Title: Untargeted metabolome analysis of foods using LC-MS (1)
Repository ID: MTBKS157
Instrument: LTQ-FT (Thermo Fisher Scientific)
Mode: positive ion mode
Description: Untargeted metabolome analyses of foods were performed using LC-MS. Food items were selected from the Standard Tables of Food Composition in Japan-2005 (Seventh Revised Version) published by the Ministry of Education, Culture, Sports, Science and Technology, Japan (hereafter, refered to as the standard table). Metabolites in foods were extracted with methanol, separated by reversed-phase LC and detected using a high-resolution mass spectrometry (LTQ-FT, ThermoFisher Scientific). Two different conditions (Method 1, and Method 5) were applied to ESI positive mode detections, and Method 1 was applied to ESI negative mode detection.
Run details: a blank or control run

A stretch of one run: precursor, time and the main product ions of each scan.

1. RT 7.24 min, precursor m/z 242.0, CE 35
Major (> 10 %): [200.8]
Minor (≤ 10 %): [199.9, 209.8, 222.8, 241.7]

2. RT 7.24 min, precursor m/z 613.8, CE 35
Major (> 10 %): [385.3, 466.9, 488.3, 595.8]

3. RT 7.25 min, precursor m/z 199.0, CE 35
Major (> 10 %): [78.8, 81.1, 83.1, 94.2, 94.9, 97.0, 111.3, 114.1, 138.9, 155.1, 157.9, 180.7]
Minor (≤ 10 %): [101.1]

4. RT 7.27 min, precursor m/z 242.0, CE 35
Major (> 10 %): [201.0, 232.4]
Minor (≤ 10 %): [83.0, 196.2, 219.1, 224.2]

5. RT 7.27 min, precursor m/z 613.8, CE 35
Major (> 10 %): [233.4, 517.4]
Minor (≤ 10 %): [355.8]

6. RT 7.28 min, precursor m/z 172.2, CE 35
Major (> 10 %): [130.9, 131.7, 155.3, 160.4]

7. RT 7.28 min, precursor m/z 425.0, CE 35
Major (> 10 %): [337.9, 407.0]

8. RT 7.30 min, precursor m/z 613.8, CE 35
Major (> 10 %): [297.2, 310.3, 542.1, 577.9, 596.1, 602.6]

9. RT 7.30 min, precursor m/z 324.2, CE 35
Major (> 10 %): [268.2, 269.3]
Minor (≤ 10 %): [307.1]

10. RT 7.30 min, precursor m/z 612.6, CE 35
Major (> 10 %): [593.7, 595.0]

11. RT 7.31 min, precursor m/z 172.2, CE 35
Major (> 10 %): [130.8]

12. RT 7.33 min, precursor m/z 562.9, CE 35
Major (> 10 %): [526.4]

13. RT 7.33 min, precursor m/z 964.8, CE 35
Major (> 10 %): [361.8, 901.4]

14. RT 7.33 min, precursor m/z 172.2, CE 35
Major (> 10 %): [130.8]
Minor (≤ 10 %): [112.9, 141.7, 153.9]

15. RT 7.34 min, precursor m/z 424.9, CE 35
Major (> 10 %): [282.8, 338.4, 379.0, 384.2, 407.2, 408.1]

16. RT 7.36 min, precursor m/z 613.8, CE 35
Major (> 10 %): [542.1, 567.5, 583.1]

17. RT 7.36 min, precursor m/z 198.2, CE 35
Major (> 10 %): [83.0, 84.9, 86.0, 95.2, 97.1, 107.1, 113.9, 120.9, 125.3, 156.9, 163.2, 170.0, 175.2, 180.0]

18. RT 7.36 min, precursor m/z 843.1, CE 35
Major (> 10 %): [780.5]

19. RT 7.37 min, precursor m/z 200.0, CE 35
Major (> 10 %): [158.9, 182.1]
Minor (≤ 10 %): [81.0, 88.1, 92.1, 129.0]

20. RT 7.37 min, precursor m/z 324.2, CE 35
Major (> 10 %): [268.3, 269.3]
Minor (≤ 10 %): [309.3]

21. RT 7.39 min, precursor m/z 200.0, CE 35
Major (> 10 %): [158.9]
Minor (≤ 10 %): [143.0, 182.3, 183.1]

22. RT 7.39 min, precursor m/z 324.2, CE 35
Major (> 10 %): [268.1, 269.3]
Minor (≤ 10 %): [280.4, 307.0]

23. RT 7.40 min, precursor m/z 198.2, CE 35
Major (> 10 %): [69.1, 79.0, 81.0, 83.0, 95.0, 97.0, 111.0, 114.1, 121.0, 124.9, 127.1, 128.0, 139.0, 157.0]

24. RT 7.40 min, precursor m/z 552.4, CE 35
Major (> 10 %): [455.5, 535.0]

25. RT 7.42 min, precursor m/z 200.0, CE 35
Major (> 10 %): [158.9]
Minor (≤ 10 %): [108.1, 130.2, 135.5, 140.2, 182.0]

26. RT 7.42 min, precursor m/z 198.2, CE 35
Major (> 10 %): [78.9, 80.8, 83.1, 95.0, 96.7, 113.9, 126.2, 156.8, 179.7, 197.9]
Minor (≤ 10 %): [69.0, 107.0, 110.0, 124.2]

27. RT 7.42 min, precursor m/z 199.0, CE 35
Major (> 10 %): [69.0, 83.0, 96.8, 101.1, 107.0, 111.1, 114.0, 120.9, 122.0, 128.1, 157.4, 158.1, 163.4, 180.8]

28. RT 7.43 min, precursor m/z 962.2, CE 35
Major (> 10 %): [268.9, 943.9]

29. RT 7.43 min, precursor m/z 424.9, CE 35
Major (> 10 %): [158.9, 171.0, 368.1, 383.5, 406.0, 407.8]

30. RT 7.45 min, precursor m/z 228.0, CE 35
Major (> 10 %): [186.9]
Minor (≤ 10 %): [135.3, 204.6]

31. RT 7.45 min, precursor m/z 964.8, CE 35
Major (> 10 %): [724.2, 776.9, 856.7]

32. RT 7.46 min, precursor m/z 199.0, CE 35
Major (> 10 %): [71.9, 82.8, 100.0, 106.9, 108.2, 111.0, 114.5, 122.1, 135.3, 158.0, 163.2, 181.3]
Minor (≤ 10 %): [96.9, 124.9]

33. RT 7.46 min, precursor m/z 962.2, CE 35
Major (> 10 %): [254.4]

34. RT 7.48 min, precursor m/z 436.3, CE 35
Major (> 10 %): [391.1]
Minor (≤ 10 %): [279.0, 394.7]

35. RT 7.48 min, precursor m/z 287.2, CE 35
Major (> 10 %): [111.1, 156.9, 158.6, 199.0, 254.8, 268.8, 269.6]

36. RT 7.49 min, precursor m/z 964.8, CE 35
Major (> 10 %): [564.2]

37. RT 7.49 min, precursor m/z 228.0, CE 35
Major (> 10 %): [186.8]
Minor (≤ 10 %): [121.2, 127.0, 210.2]

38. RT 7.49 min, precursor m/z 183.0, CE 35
Major (> 10 %): [141.9]

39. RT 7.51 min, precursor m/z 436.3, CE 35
Major (> 10 %): [391.1]
Minor (≤ 10 %): [260.6, 389.5, 394.8, 418.8]

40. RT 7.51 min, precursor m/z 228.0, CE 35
Major (> 10 %): [186.9]

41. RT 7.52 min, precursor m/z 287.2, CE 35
Major (> 10 %): [110.8, 163.2, 185.4, 187.0, 199.1, 217.2, 223.1, 224.0, 225.1, 269.1, 269.9, 279.4]
Minor (≤ 10 %): [177.2, 245.8]

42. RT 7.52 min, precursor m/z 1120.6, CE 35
Major (> 10 %): [571.6, 776.1, 990.0, 1098.0, 1105.9, 1120.5]

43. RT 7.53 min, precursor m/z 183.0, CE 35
Major (> 10 %): [141.9]

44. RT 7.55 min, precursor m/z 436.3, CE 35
Major (> 10 %): [391.2]
Minor (≤ 10 %): [227.3, 260.2, 278.9, 394.8, 418.3]

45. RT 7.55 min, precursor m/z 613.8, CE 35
Major (> 10 %): [269.2, 455.1, 569.9]

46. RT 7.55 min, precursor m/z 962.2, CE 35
Major (> 10 %): [838.0]

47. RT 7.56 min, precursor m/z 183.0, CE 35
Major (> 10 %): [141.9]

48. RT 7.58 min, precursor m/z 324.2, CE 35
Major (> 10 %): [268.2]
Minor (≤ 10 %): [212.1]

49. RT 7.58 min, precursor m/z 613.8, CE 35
Major (> 10 %): [353.2]

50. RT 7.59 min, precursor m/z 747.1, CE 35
Major (> 10 %): [505.1, 711.2, 737.2]

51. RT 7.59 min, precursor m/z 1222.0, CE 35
Major (> 10 %): [890.1, 978.1, 990.1, 1090.2, 1090.9, 1222.2]
Minor (≤ 10 %): [463.5, 761.2, 878.1]

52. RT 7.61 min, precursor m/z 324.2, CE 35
Major (> 10 %): [268.2]

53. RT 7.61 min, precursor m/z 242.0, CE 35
Major (> 10 %): [200.9, 223.9]
Minor (≤ 10 %): [123.9, 149.3]

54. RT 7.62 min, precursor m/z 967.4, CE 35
Major (> 10 %): [552.2, 829.2, 926.2]

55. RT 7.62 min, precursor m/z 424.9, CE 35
Major (> 10 %): [161.2, 190.9, 342.5, 345.0, 379.1, 406.9]

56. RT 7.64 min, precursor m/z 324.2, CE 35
Major (> 10 %): [268.2]
Minor (≤ 10 %): [212.1]

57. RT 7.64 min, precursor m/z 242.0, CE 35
Major (> 10 %): [201.0]
Minor (≤ 10 %): [206.3, 225.3]

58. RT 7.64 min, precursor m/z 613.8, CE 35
Major (> 10 %): [249.0, 357.2, 478.2, 567.7, 596.3, 606.0]

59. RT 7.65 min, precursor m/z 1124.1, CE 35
Major (> 10 %): [990.1]

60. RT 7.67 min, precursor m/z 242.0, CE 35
Major (> 10 %): [200.9]
Minor (≤ 10 %): [114.9]

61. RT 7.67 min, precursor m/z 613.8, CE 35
Major (> 10 %): [455.3, 569.5, 586.2]

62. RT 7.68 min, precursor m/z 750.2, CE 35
Major (> 10 %): [337.9, 401.1, 478.0, 601.1, 661.6, 680.8, 703.8, 742.7]

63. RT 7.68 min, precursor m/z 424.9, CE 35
Major (> 10 %): [325.1, 382.0, 407.3]
Minor (≤ 10 %): [326.9, 339.7, 384.7, 389.3]

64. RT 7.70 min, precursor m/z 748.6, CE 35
Major (> 10 %): [633.9, 748.9]

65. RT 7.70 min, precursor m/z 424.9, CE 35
Major (> 10 %): [365.9, 393.2, 409.0]

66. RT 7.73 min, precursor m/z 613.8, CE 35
Major (> 10 %): [208.1, 277.0, 302.2, 309.2, 358.2, 389.6, 478.1, 548.9]

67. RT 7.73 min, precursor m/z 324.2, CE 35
Major (> 10 %): [268.1, 269.2]

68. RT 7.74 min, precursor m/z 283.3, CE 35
Major (> 10 %): [135.0, 149.2, 189.9, 242.0, 247.2, 262.9, 265.2]
Minor (≤ 10 %): [109.1, 133.2, 195.1, 209.0, 213.1, 221.1, 239.3]

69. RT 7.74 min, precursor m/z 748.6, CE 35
Major (> 10 %): [348.0, 706.8]

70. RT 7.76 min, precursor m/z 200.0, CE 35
Major (> 10 %): [158.9]
Minor (≤ 10 %): [68.9, 98.2, 114.0, 164.1]

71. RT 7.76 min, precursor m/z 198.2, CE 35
Major (> 10 %): [71.8, 82.9, 85.9, 92.9, 96.0, 97.0, 121.0, 125.0, 128.1, 135.2, 142.2, 156.8, 170.1, 180.3]

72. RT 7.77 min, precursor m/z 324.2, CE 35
Major (> 10 %): [268.1, 269.2]

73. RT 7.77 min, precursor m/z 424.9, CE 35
Major (> 10 %): [347.0, 389.0, 393.3]

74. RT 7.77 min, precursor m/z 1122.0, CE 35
Major (> 10 %): [790.3, 878.0, 945.4, 990.1, 991.5]
Minor (≤ 10 %): [778.2, 869.9]

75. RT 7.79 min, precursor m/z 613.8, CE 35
Major (> 10 %): [389.9, 396.9, 447.0]

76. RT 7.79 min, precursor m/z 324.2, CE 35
Major (> 10 %): [268.2, 269.2, 289.2]
Minor (≤ 10 %): [150.0, 213.2, 307.3]

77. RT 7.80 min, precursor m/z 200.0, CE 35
Major (> 10 %): [159.0, 164.0, 182.1]
Minor (≤ 10 %): [92.7, 113.8, 121.9]

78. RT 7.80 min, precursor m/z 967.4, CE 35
Major (> 10 %): [699.3, 920.7]

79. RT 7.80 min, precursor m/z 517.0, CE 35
Major (> 10 %): [471.1]

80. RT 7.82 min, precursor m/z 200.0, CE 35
Major (> 10 %): [158.9]

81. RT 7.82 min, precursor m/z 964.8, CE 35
Major (> 10 %): [313.8, 764.9]

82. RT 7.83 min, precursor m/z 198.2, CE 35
Major (> 10 %): [68.9, 80.9, 82.3, 95.0, 97.1, 107.0, 111.0, 114.1, 120.9, 125.0, 128.0, 156.9, 180.2, 181.0]

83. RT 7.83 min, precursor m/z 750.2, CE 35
Major (> 10 %): [596.6]

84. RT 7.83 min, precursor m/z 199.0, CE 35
Major (> 10 %): [93.0, 96.9, 110.7, 122.0, 158.0, 180.9]
Minor (≤ 10 %): [68.8, 83.0, 84.0, 91.1, 95.0, 136.3, 164.1, 180.2]

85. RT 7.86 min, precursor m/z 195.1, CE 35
Major (> 10 %): [138.1, 153.9, 167.2, 174.2, 177.0]
Minor (≤ 10 %): [133.2, 151.0, 159.1, 195.1]

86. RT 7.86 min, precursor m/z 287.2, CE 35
Major (> 10 %): [110.9, 159.4, 199.2, 225.0, 240.9, 257.4, 270.1]

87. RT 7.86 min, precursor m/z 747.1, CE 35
Major (> 10 %): [317.6, 350.8, 698.8]

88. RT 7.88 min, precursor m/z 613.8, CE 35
Major (> 10 %): [319.9, 397.2, 445.1, 572.1]

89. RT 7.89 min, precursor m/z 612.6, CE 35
Major (> 10 %): [355.3, 428.4, 568.0, 571.4]

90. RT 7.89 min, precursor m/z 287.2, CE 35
Major (> 10 %): [111.0, 175.0, 188.9, 227.3, 269.0, 269.7, 278.4]

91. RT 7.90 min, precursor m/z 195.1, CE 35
Major (> 10 %): [133.0, 138.0, 153.9]
Minor (≤ 10 %): [88.9, 151.0, 167.1, 177.0]
